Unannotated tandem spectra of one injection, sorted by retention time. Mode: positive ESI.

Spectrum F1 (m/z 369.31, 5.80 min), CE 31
mz,intensity
135.20,59
147.19,56
149.13,34
161.21,89
163.12,19
175.15,38
189.17,56
201.22,24
203.28,60
215.17,54
217.22,25
219.33,23
229.21,38
233.20,64
243.20,100
245.22,19
247.31,22
257.31,58
259.27,67
273.33,41
287.24,55
313.19,24

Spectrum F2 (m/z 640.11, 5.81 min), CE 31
mz,intensity
312.11,27
353.29,31
354.47,25
497.72,40
504.78,41
518.96,24
553.30,33
576.59,22
577.30,23
579.00,51
582.89,22
593.61,25
594.26,30
595.28,25
606.70,82
607.48,73
619.49,26
620.56,71
621.42,100
622.23,51
623.26,41
624.44,31

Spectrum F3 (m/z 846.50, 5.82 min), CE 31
mz,intensity
547.52,41
549.45,94
573.56,100
575.41,56
577.57,4
601.49,52
811.68,13
829.58,69

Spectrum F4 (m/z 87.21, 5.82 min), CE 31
mz,intensity
55.04,100
57.17,8
69.17,52

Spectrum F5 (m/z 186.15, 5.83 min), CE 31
mz,intensity
85.08,3
110.11,100
111.17,16
113.08,3
123.09,20
125.20,6
126.15,11
131.15,4
139.14,17
140.20,9
141.17,5
143.14,7
149.11,9
151.14,15
153.03,57
154.04,25
155.09,5
157.05,11
167.07,80
168.27,48
169.02,85
170.02,4

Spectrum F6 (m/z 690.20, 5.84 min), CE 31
mz,intensity
319.17,33
320.33,32
321.25,21
351.25,22
407.24,14
545.42,11
560.30,12
587.24,10
602.72,42
603.62,22
615.35,17
618.75,15
627.56,16
629.17,34
647.87,10
657.36,100
658.54,45
659.56,10
671.00,28
671.81,40
672.77,15
687.73,11

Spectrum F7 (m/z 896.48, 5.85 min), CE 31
mz,intensity
287.10,16
337.34,9
549.60,14
575.41,100
589.81,8
597.48,19
598.62,8
599.60,32
613.64,9
623.41,32
625.33,10
626.41,8
639.55,21
657.59,22
835.26,12
861.54,11
862.62,10
863.73,17
864.62,8
876.89,10
878.08,16
879.53,83

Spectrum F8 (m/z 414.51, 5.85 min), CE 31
mz,intensity
171.06,9
180.91,9
189.24,12
261.23,12
295.24,27
296.26,10
297.18,9
301.12,100
302.14,21
311.23,9
313.28,12
353.90,17
355.20,11
367.21,11
369.31,31
371.18,51
381.23,28
382.24,17
383.25,10
385.06,11
395.27,20
396.75,43

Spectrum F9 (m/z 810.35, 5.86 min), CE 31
mz,intensity
288.39,38
289.09,100
360.09,11
360.97,48
431.44,5
432.25,23
433.05,62
503.23,10
503.99,7
504.97,53
551.32,4
552.23,4
575.96,10
576.92,38
647.52,3
648.31,7
649.12,32
718.73,3
719.92,6
720.90,17
792.27,24
793.08,91

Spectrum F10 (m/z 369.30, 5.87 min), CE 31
mz,intensity
135.16,52
147.16,49
149.21,33
161.18,77
163.13,28
175.22,41
189.22,47
201.11,19
203.27,63
215.27,47
217.24,24
219.31,27
229.35,41
233.29,65
243.20,100
247.31,17
257.20,58
259.23,49
273.19,37
285.36,18
287.25,50
313.28,20

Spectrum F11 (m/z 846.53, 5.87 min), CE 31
mz,intensity
547.45,38
549.44,91
573.46,100
575.49,58
577.46,5
601.45,50
811.62,13
829.61,68

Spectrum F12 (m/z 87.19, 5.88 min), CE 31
mz,intensity
55.07,100
57.19,10
69.06,53

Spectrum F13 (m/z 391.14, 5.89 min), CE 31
mz,intensity
137.22,4
149.02,100
167.09,17
252.41,5
260.73,5
273.30,5
278.68,32
279.33,7
282.87,6
291.33,6
305.19,7
323.05,5
345.15,8
347.33,7
358.52,12
359.16,13
360.36,8
372.37,9
373.32,12
374.40,4
376.16,5
391.24,6

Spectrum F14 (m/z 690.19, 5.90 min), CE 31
mz,intensity
319.41,40
320.21,30
321.29,29
385.21,26
407.40,23
433.35,19
545.08,28
546.13,28
558.75,18
602.67,45
603.94,26
617.46,28
627.39,29
628.82,53
630.68,31
631.35,22
647.28,33
657.34,100
658.47,37
670.36,38
671.63,90
688.65,40

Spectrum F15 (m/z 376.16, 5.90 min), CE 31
mz,intensity
359.04,100

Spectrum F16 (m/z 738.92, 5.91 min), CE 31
mz,intensity
288.90,10
475.48,7
568.01,6
597.47,14
649.01,5
661.82,6
666.06,8
670.04,6
674.51,8
677.41,13
678.48,5
695.32,100
696.38,32
705.33,14
706.46,8
707.57,6
709.57,6
718.64,8
719.63,9
720.61,11
721.44,9
737.25,6

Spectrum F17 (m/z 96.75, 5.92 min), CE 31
mz,intensity
55.24,47
69.32,36
70.15,53
79.20,100

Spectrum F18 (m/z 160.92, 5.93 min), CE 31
mz,intensity
117.03,3
128.03,5
129.00,100
143.10,6

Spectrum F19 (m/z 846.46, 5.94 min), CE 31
mz,intensity
547.46,36
549.57,95
573.47,100
575.46,54
577.51,4
601.45,52
811.59,14
829.02,6
829.68,56

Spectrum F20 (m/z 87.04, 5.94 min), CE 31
mz,intensity
55.04,100
57.16,9
69.14,50

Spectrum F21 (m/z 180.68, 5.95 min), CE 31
mz,intensity
116.09,5
132.07,3
133.10,58
134.11,100
135.09,17
149.01,8
151.07,5
161.97,6
163.12,15

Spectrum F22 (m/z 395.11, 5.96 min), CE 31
mz,intensity
153.06,100
263.93,4
264.81,30

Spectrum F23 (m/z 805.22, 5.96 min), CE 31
mz,intensity
375.83,38
432.73,29
436.54,28
466.99,27
523.49,37
526.65,34
550.68,34
581.29,32
601.47,54
623.79,32
688.64,70
723.65,29
730.07,28
743.80,62
771.42,98
773.62,92
775.47,100
785.25,53
785.97,65
786.72,52
787.63,91
803.56,32

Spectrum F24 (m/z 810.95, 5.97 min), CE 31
mz,intensity
416.56,14
417.38,100

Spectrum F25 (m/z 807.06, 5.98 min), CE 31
mz,intensity
409.36,47
411.02,46
493.22,76
523.89,92
549.46,56
584.27,55
586.94,80
608.78,66
609.49,68
623.17,45
642.23,52
650.70,50
655.37,80
661.49,100
734.81,51
759.20,70
777.91,45
789.46,46
791.70,56
796.32,45
797.84,44
807.01,72

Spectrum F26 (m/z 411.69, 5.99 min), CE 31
mz,intensity
154.87,11
185.30,15
192.41,18
208.91,10
226.19,18
254.35,9
298.93,28
327.19,17
340.73,30
341.68,13
343.21,30
349.81,19
351.01,34
351.87,15
367.00,100
370.37,14
379.41,52
383.15,30
392.68,9
393.32,21
395.60,32
402.57,73

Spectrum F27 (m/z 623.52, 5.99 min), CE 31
mz,intensity
314.15,6
370.20,19
425.73,5
426.35,100
453.11,3
475.18,4
587.19,4

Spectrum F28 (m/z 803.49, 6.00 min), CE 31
mz,intensity
605.38,62
606.62,68
638.99,52
641.12,61
644.32,61
646.16,48
649.14,59
659.35,44
662.06,41
669.58,39
692.93,44
693.87,38
741.78,68
757.08,100
757.70,43
760.34,40
769.43,39
770.58,41
771.79,58
783.83,98
785.55,47
795.20,38

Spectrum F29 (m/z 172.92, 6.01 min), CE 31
mz,intensity
141.05,100

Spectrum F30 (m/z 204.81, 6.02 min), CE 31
mz,intensity
149.01,4
157.91,3
159.06,6
160.16,9
160.98,100
162.01,4
163.05,5
170.19,4
172.18,3
173.08,13
177.18,3
179.00,23
186.07,6
187.11,20

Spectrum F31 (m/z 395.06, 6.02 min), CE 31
mz,intensity
153.05,100
264.26,8
264.86,24

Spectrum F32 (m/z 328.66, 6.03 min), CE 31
mz,intensity
296.65,100
314.57,8

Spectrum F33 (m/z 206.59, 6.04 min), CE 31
mz,intensity
97.00,8
123.14,5
135.13,5
148.99,6
151.10,12
159.95,6
161.08,29
162.04,20
163.06,74
164.35,7
165.07,14
173.91,86
175.01,100
176.96,50
178.39,15
179.14,49
188.13,18
189.14,33
191.22,10
192.04,10
192.97,11
195.06,12

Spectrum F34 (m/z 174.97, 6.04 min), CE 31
mz,intensity
143.01,100

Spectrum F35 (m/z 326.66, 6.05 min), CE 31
mz,intensity
294.76,100
312.68,8

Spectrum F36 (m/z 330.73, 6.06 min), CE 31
mz,intensity
297.72,32
298.78,100
315.75,5
316.69,6

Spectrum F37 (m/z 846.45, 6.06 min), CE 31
mz,intensity
313.28,5
547.51,34
549.49,92
573.47,100
575.55,58
577.50,4
601.47,48
811.61,14
829.55,69

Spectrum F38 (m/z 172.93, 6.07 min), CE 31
mz,intensity
141.08,100

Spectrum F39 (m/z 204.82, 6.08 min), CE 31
mz,intensity
159.08,5
160.06,8
160.97,100
162.06,4
170.08,5
172.01,4
173.10,4
177.16,4
178.95,22
186.07,11
187.06,20

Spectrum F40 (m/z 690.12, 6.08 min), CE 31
mz,intensity
360.15,16
533.32,19
546.55,37
548.62,50
587.13,19
602.12,39
603.61,21
615.25,18
626.92,15
628.96,29
629.73,19
631.30,18
639.49,15
643.05,28
644.75,21
645.54,24
657.14,78
658.40,58
667.17,27
671.31,100
681.10,35
682.68,19

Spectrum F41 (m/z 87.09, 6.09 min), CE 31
mz,intensity
55.07,100
57.16,10
69.15,49

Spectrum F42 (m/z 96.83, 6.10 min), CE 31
mz,intensity
59.12,26
69.11,65
79.15,100
80.99,41
83.12,33
96.94,35

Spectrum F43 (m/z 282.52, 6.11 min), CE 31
mz,intensity
153.09,9
176.95,8
211.04,7
220.07,8
223.13,20
236.02,19
237.01,44
238.01,15
238.98,27
249.89,69
251.03,100
252.00,8
252.95,16
254.37,8
263.23,11
264.34,44
265.07,78
266.00,20
267.04,8
268.10,11
269.04,7
282.39,7

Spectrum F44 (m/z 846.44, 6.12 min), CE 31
mz,intensity
313.25,4
547.49,31
549.47,84
573.52,100
575.45,51
577.57,4
601.48,42
811.67,11
829.58,62

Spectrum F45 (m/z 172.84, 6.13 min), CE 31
mz,intensity
141.05,100

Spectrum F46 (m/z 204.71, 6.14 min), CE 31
mz,intensity
149.19,4
158.31,5
159.21,4
160.01,8
161.04,100
162.02,4
169.02,6
170.08,12
172.00,12
173.04,5
176.13,4
176.99,5
178.91,23
186.10,30
187.05,49
188.14,3

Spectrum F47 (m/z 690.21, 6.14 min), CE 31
mz,intensity
423.34,45
424.53,21
440.21,22
441.08,23
548.44,13
557.38,11
604.50,11
608.04,11
629.01,12
630.04,13
631.30,11
633.38,18
644.90,13
645.78,22
647.62,13
656.71,26
657.52,100
658.28,13
662.32,19
670.85,28
671.67,45
672.48,11

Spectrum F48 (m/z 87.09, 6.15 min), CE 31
mz,intensity
55.09,100
57.17,9
69.16,51

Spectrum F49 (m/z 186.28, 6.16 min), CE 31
mz,intensity
110.16,33
111.09,5
123.11,26
126.21,3
139.12,6
140.19,5
141.02,4
142.11,6
143.09,9
149.09,4
151.09,14
153.10,15
154.04,15
155.07,3
157.09,5
158.07,3
167.07,22
168.29,28
169.12,100
170.18,3

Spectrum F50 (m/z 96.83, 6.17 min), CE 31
mz,intensity
55.28,100
68.03,45
69.24,76
79.22,51

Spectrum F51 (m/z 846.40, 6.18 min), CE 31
mz,intensity
313.27,3
547.45,35
549.46,98
573.47,100
575.47,59
577.57,5
601.51,49
811.62,14
829.03,12
829.74,56

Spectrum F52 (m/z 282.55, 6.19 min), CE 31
mz,intensity
153.21,29
177.02,16
211.14,14
218.98,13
219.99,21
223.07,22
236.30,13
237.00,58
237.98,28
239.04,33
247.27,14
249.94,100
250.99,96
252.00,14
253.00,23
253.93,14
254.94,19
264.27,52
265.10,87
266.15,15
267.16,13
268.72,13

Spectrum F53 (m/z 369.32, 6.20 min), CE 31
mz,intensity
121.13,17
135.17,60
147.09,61
149.15,38
161.17,86
163.12,23
175.22,44
189.14,64
203.16,64
215.19,50
217.28,30
219.29,26
229.30,42
233.22,72
243.17,100
247.29,24
257.27,60
259.26,64
273.19,47
285.26,18
287.27,62
313.30,23

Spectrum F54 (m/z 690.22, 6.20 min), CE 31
mz,intensity
516.50,15
523.05,11
548.48,31
570.66,12
613.26,14
614.54,16
627.58,16
628.77,14
629.77,17
639.80,18
643.14,25
646.84,13
653.68,18
657.28,69
658.68,23
659.91,25
666.48,13
670.52,15
671.44,100
672.45,18
676.79,11
688.62,12

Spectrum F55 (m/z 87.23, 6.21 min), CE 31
mz,intensity
55.07,100
57.12,9
69.11,40

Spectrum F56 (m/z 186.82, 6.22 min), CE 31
mz,intensity
111.21,8
123.22,11
126.13,10
127.13,18
129.18,15
140.25,14
141.18,14
142.17,13
143.10,43
144.02,11
145.10,12
150.37,6
151.24,9
152.13,6
154.33,24
155.07,95
158.09,8
159.01,16
168.25,38
169.07,100
170.06,18
171.07,7

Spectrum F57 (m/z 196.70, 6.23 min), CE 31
mz,intensity
95.05,4
123.16,3
137.09,8
141.24,7
150.15,8
151.08,6
152.16,8
153.05,13
154.15,10
155.22,6
161.24,5
163.97,65
165.04,25
166.92,100
168.19,10
169.13,10
175.01,3
178.08,23
179.06,42
181.12,4
183.09,8

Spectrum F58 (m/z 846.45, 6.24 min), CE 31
mz,intensity
313.33,4
547.46,31
549.47,91
573.47,100
575.48,56
577.51,4
601.50,42
811.65,12
829.03,7
829.70,50

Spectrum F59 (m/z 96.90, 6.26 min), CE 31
mz,intensity
55.14,100
69.10,63

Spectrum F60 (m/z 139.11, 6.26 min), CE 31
mz,intensity
107.06,65
121.09,100
125.01,12
139.00,13

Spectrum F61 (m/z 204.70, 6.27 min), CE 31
mz,intensity
126.10,3
154.10,4
158.10,9
159.08,12
160.09,14
161.03,100
162.07,4
169.07,5
170.06,9
171.96,22
173.00,19
173.98,4
175.02,9
176.08,6
177.01,10
179.01,19
186.08,45
187.10,52
188.95,3
190.14,3

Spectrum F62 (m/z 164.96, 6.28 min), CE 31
mz,intensity
132.04,13
133.08,100
134.05,6

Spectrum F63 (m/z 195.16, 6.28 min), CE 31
mz,intensity
88.99,25
133.06,22
134.13,33
135.17,27
137.13,16
149.02,18
150.04,42
150.97,100
152.07,37
153.14,14
154.07,31
161.97,26
163.03,71
164.20,21
165.03,74
166.01,57
167.05,37
168.08,21
176.19,36
177.07,79
178.05,58
183.09,15

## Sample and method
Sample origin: Rattus norvegicus
Mass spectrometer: Thermo Q Exactive Orbitrap
Study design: Study of cerebral metabolite pools in rat brain after acute cocaine injection and after withdrawal following repeated cocaine, compared with controls.
Material: brain tissue
Method: positive mode, reversed phase C18-PFP
This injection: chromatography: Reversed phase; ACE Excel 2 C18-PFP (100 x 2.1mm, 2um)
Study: Cocaine administration and withdrawal
Repository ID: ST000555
